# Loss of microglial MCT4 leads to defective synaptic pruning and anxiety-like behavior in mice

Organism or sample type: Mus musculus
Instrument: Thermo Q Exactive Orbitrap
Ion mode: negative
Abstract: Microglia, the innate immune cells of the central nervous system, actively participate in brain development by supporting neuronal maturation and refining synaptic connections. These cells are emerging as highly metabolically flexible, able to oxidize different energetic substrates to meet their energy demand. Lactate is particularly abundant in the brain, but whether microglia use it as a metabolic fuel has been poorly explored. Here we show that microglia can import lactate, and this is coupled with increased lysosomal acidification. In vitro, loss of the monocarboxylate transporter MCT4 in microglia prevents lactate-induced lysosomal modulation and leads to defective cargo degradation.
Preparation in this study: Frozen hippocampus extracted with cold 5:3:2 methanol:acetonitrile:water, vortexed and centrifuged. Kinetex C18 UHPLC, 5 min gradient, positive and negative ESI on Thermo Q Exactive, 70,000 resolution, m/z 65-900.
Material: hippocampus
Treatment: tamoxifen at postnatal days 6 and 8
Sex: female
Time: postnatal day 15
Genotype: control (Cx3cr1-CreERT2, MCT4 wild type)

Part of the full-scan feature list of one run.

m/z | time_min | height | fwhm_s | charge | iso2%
197.046 | 2.88 | 7.3e3 | 4 | - | -
100.998 | 2.89 | 6.2e4 | 11 | - | -
357.280 | 2.89 | 3.0e4 | 2 | - | -
121.998 | 2.89 | 2.4e4 | 13 | - | -
103.016 | 2.89 | 2.4e4 | 2 | - | -
126.029 | 2.89 | 8.4e3 | 13 | - | -
72.991 | 2.89 | 7.3e3 | 12 | - | -
100.002 | 2.90 | 7.4e3 | 12 | - | -
136.890 | 2.90 | 9.3e4 | 2 | - | -
301.238 | 2.90 | 9.1e4 | 2 | - | -
729.625 | 2.90 | 6.5e4 | 2 | 1 | -
747.517 | 2.90 | 5.5e4 | 7 | 1 | -
121.028 | 2.90 | 4.7e4 | 2 | - | -
180.033 | 2.90 | 4.2e4 | 30 | - | -
389.330 | 2.90 | 3.8e4 | 43 | - | -
392.283 | 2.90 | 3.1e4 | 49 | - | -
773.532 | 2.90 | 2.9e4 | 23 | - | -
135.893 | 2.90 | 2.9e4 | 2 | - | -
536.380 | 2.90 | 2.4e4 | 18 | - | -
594.374 | 2.90 | 1.8e4 | 3 | - | -
834.528 | 2.90 | 1.7e4 | 5 | - | -
561.436 | 2.90 | 1.6e4 | 2 | - | -
337.236 | 2.90 | 1.6e4 | 2 | - | -
340.203 | 2.90 | 1.4e4 | 3 | - | -
152.001 | 2.90 | 1.3e4 | 8 | - | -
119.060 | 2.90 | 1.2e4 | 12 | - | -
641.569 | 2.90 | 1.2e4 | 29 | - | -
125.899 | 2.90 | 1.1e4 | 9 | - | -
112.986 | 2.90 | 1.1e4 | 14 | - | -
241.107 | 2.90 | 1.1e4 | 4 | - | -
618.484 | 2.90 | 1.0e4 | 49 | - | -
775.545 | 2.90 | 9.2e3 | 13 | - | -
776.557 | 2.90 | 9.2e3 | 21 | - | -
792.551 | 2.90 | 9.2e3 | 3 | - | -
419.151 | 2.90 | 9.0e3 | 3 | - | -
289.129 | 2.90 | 9.0e3 | 8 | - | -
110.974 | 2.90 | 8.2e3 | 28 | - | -
165.019 | 2.90 | 8.1e3 | 15 | - | -
539.325 | 2.90 | 8.1e3 | 22 | - | -
579.357 | 2.90 | 7.9e3 | 36 | - | -
313.164 | 2.90 | 7.5e3 | 15 | - | -
273.134 | 2.90 | 7.4e3 | 34 | - | -
115.002 | 2.90 | 7.4e3 | 8 | - | -
704.567 | 2.90 | 7.3e3 | 6 | - | -
84.019 | 2.90 | 7.0e3 | 9 | - | -
140.045 | 2.90 | 7.0e3 | 13 | - | -
298.156 | 2.90 | 6.9e3 | 16 | - | -
228.088 | 2.90 | 6.8e3 | 10 | - | -
207.011 | 2.90 | 6.6e3 | 3 | - | -
173.057 | 2.90 | 6.4e3 | 10 | - | -
309.174 | 2.90 | 6.3e3 | 3 | - | -
151.061 | 2.90 | 6.2e3 | 11 | - | -
160.070 | 2.90 | 5.6e3 | 9 | - | -
122.974 | 2.90 | 5.6e3 | 5 | - | -
187.097 | 2.90 | 5.4e3 | 5 | - | -
172.050 | 2.91 | 6.3e3 | 12 | - | -
389.260 | 2.91 | 5.8e3 | 3 | - | -
109.003 | 2.92 | 2.6e4 | 6 | - | -
93.019 | 2.92 | 1.6e4 | 8 | - | -
172.070 | 2.92 | 6.9e3 | 20 | - | -
176.045 | 2.92 | 5.4e3 | 4 | - | -
317.225 | 2.94 | 3.4e4 | 2 | - | -
327.253 | 2.94 | 2.6e4 | 2 | - | -
158.035 | 2.94 | 2.5e4 | 9 | - | -
160.014 | 2.94 | 1.3e4 | 13 | - | -
169.038 | 2.94 | 1.1e4 | 14 | - | -
96.019 | 2.94 | 9.4e3 | 8 | - | -
145.027 | 2.94 | 8.1e3 | 14 | - | -
117.027 | 2.94 | 7.2e3 | 7 | - | -
77.013 | 2.94 | 6.7e3 | 9 | - | -
174.030 | 2.94 | 6.6e3 | 5 | - | -
377.236 | 2.94 | 8.2e4 | 2 | - | -
443.356 | 2.94 | 2.2e4 | 2 | - | -
128.011 | 2.94 | 2.1e4 | 6 | - | -
755.640 | 2.94 | 2.1e4 | 2 | - | -
146.022 | 2.94 | 1.0e4 | 9 | - | -
221.057 | 2.94 | 9.3e3 | 6 | - | -
363.250 | 2.94 | 8.9e3 | 3 | - | -
208.062 | 2.94 | 7.5e3 | 11 | - | -
238.084 | 2.94 | 7.4e3 | 5 | - | -
229.084 | 2.94 | 6.4e3 | 20 | - | -
193.072 | 2.94 | 6.0e3 | 7 | - | -
223.037 | 2.94 | 5.0e3 | 3 | - | -
107.024 | 2.96 | 5.4e4 | 11 | - | -
66.008 | 2.96 | 4.9e4 | 9 | - | -
94.003 | 2.96 | 4.9e4 | 9 | - | -
110.034 | 2.96 | 3.8e4 | 13 | - | -
107.011 | 2.96 | 3.3e4 | 6 | - | -
103.016 | 2.96 | 3.2e4 | 7 | - | -
96.008 | 2.96 | 2.3e4 | 8 | - | -
98.023 | 2.96 | 2.2e4 | 13 | - | -
111.018 | 2.96 | 2.2e4 | 13 | - | -
116.932 | 2.96 | 1.0e4 | 2 | - | -
91.012 | 2.96 | 9.6e3 | 12 | - | -
115.029 | 2.96 | 7.9e3 | 11 | - | -
264.100 | 2.96 | 7.8e3 | 9 | - | -
197.046 | 2.96 | 7.4e3 | 6 | - | -
224.093 | 2.96 | 6.8e3 | 14 | - | -
109.014 | 2.96 | 6.7e3 | 6 | - | -
174.066 | 2.96 | 6.6e3 | 9 | - | -
852.573 | 2.96 | 5.9e3 | 11 | - | -
138.029 | 2.97 | 2.6e4 | 7 | - | -
115.013 | 2.97 | 2.0e4 | 9 | - | -
191.056 | 2.97 | 6.3e3 | 13 | - | -
179.056 | 2.97 | 5.5e3 | 6 | - | -
121.028 | 2.98 | 4.5e4 | 8 | - | -
81.044 | 2.98 | 1.1e4 | 5 | - | -
112.014 | 2.98 | 6.0e3 | 10 | - | -
116.024 | 2.98 | 1.0e5 | 8 | - | -
104.024 | 2.98 | 7.5e4 | 6 | - | -
117.019 | 2.98 | 7.5e4 | 8 | - | -
118.003 | 2.98 | 6.7e4 | 7 | - | -
69.008 | 2.98 | 5.9e4 | 9 | - | -
95.023 | 2.98 | 5.2e4 | 11 | - | -
97.003 | 2.98 | 4.3e4 | 12 | - | -
68.013 | 2.98 | 4.2e4 | 12 | - | -
82.028 | 2.98 | 4.0e4 | 12 | - | -
80.000 | 2.98 | 4.0e4 | 4 | - | -
65.997 | 2.98 | 3.7e4 | 11 | - | -
89.013 | 2.98 | 3.7e4 | 11 | - | -
142.015 | 2.98 | 3.5e4 | 7 | - | -
82.039 | 2.98 | 3.4e4 | 13 | - | -
96.055 | 2.98 | 2.6e4 | 11 | - | -
165.040 | 2.98 | 2.2e4 | 3 | - | -
80.024 | 2.98 | 2.1e4 | 12 | - | -
121.014 | 2.98 | 2.0e4 | 9 | - | -
79.029 | 2.98 | 1.8e4 | 8 | - | -
132.030 | 2.98 | 1.8e4 | 9 | - | -
98.034 | 2.98 | 1.6e4 | 16 | - | -
67.029 | 2.98 | 1.5e4 | 11 | - | -
202.073 | 2.98 | 1.4e4 | 13 | - | -
239.059 | 2.98 | 9.3e3 | 2 | - | -
187.025 | 2.98 | 8.4e3 | 9 | - | -
74.023 | 2.98 | 7.6e3 | 13 | - | -
85.028 | 2.98 | 7.4e3 | 4 | - | -
135.038 | 2.98 | 7.3e3 | 11 | - | -
105.019 | 2.98 | 6.9e3 | 7 | - | -
207.042 | 2.98 | 6.9e3 | 7 | - | -
216.052 | 2.98 | 6.5e3 | 3 | - | -
133.027 | 2.98 | 6.4e3 | 8 | - | -
241.084 | 2.98 | 6.3e3 | 3 | - | -
375.318 | 2.98 | 6.1e3 | 5 | - | -
156.000 | 2.98 | 5.6e3 | 20 | - | -
215.104 | 2.98 | 5.4e3 | 11 | - | -
187.036 | 2.98 | 5.4e3 | 3 | - | -
154.040 | 2.99 | 5.4e3 | 6 | - | -
303.232 | 2.99 | 4.2e3 | 4 | - | -
116.923 | 3.00 | 1.2e4 | 13 | - | -
125.899 | 3.00 | 1.2e4 | 5 | - | -
73.028 | 3.00 | 6.8e3 | 59 | - | -
127.896 | 3.00 | 5.5e3 | 5 | - | -
161.912 | 3.00 | 5.2e3 | 4 | - | -
222.120 | 3.00 | 5.2e3 | 8 | - | -
423.270 | 3.00 | 4.6e3 | 2 | - | -
115.002 | 3.01 | 6.8e3 | 3 | - | -
844.605 | 3.03 | 5.2e3 | 5 | - | -
552.272 | 3.05 | 2.6e4 | 8 | 1 | -
390.285 | 3.05 | 1.1e4 | 10 | - | -
306.200 | 3.05 | 9.0e3 | 11 | - | -
736.492 | 3.05 | 7.6e3 | 7 | - | -
819.531 | 3.05 | 5.8e3 | 4 | - | -
271.118 | 3.05 | 4.4e3 | 3 | - | -
243.099 | 3.06 | 6.8e3 | 4 | - | -
250.084 | 3.06 | 6.8e3 | 8 | - | -
204.052 | 3.06 | 6.5e3 | 4 | - | -
539.325 | 3.06 | 6.1e3 | 9 | - | -
99.044 | 3.06 | 5.3e3 | 14 | - | -
207.011 | 3.06 | 5.0e3 | 6 | - | -
221.066 | 3.07 | 4.3e3 | 5 | - | -
125.899 | 3.08 | 1.2e4 | 4 | - | -
255.087 | 3.08 | 6.7e3 | 17 | - | -
239.092 | 3.08 | 6.5e3 | 8 | - | -
122.974 | 3.08 | 5.8e3 | 8 | - | -
129.091 | 3.08 | 5.5e3 | 6 | - | -
590.338 | 3.08 | 5.2e3 | 5 | - | -
116.932 | 3.08 | 9.5e3 | 2 | - | -
169.086 | 3.08 | 4.2e3 | 8 | - | -
121.028 | 3.10 | 5.4e4 | 4 | - | -
257.103 | 3.10 | 8.7e3 | 43 | - | -
276.029 | 3.10 | 8.6e3 | 10 | - | -
389.268 | 3.10 | 7.6e3 | 8 | - | -
199.097 | 3.10 | 6.9e3 | 3 | - | -
132.953 | 3.10 | 6.7e3 | 8 | - | -
375.318 | 3.10 | 5.0e3 | 5 | - | -
155.070 | 3.10 | 4.6e3 | 5 | - | -
844.547 | 3.11 | 6.0e3 | 10 | - | -
580.360 | 3.11 | 4.9e3 | 4 | - | -
417.322 | 3.12 | 1.0e5 | 2 | 1 | -
393.277 | 3.12 | 4.9e4 | 2 | 1 | 26
333.280 | 3.12 | 2.7e4 | 2 | - | -
569.328 | 3.12 | 6.7e3 | 17 | - | -
213.149 | 3.12 | 5.7e3 | 9 | - | -
219.175 | 3.12 | 5.4e3 | 4 | - | -
227.092 | 3.12 | 5.3e3 | 9 | - | -
775.545 | 3.12 | 5.2e3 | 3 | - | -
307.194 | 3.12 | 5.1e3 | 8 | - | -
473.384 | 3.12 | 5.3e4 | 32 | - | -
535.407 | 3.12 | 2.9e4 | 30 | - | -
369.258 | 3.12 | 6.7e3 | 15 | - | -
642.574 | 3.12 | 5.3e3 | 8 | - | -
